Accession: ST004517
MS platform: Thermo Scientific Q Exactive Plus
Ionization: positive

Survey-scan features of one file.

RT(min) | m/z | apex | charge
18.15 | 169.9768 | 4.5e5 | -
18.19 | 200.9949 | 6.0e5 | -
18.23 | 199.9871 | 7.1e5 | -
18.28 | 158.9608 | 1.8e6 | -
18.43 | 149.0228 | 9.7e5 | -
18.45 | 158.9608 | 2.1e6 | -
18.49 | 114.0909 | 3.5e6 | -
18.57 | 171.9924 | 5.4e5 | -
18.62 | 149.0228 | 9.4e5 | -
19.08 | 149.0229 | 9.3e5 | -
19.38 | 88.0754 | 1.7e6 | -
19.39 | 149.0229 | 8.9e5 | -
19.50 | 114.0910 | 2.1e6 | -
19.72 | 149.0229 | 9.0e5 | -
19.73 | 88.0755 | 1.8e6 | -
19.84 | 88.0755 | 1.8e6 | -
19.88 | 149.0228 | 8.4e5 | -
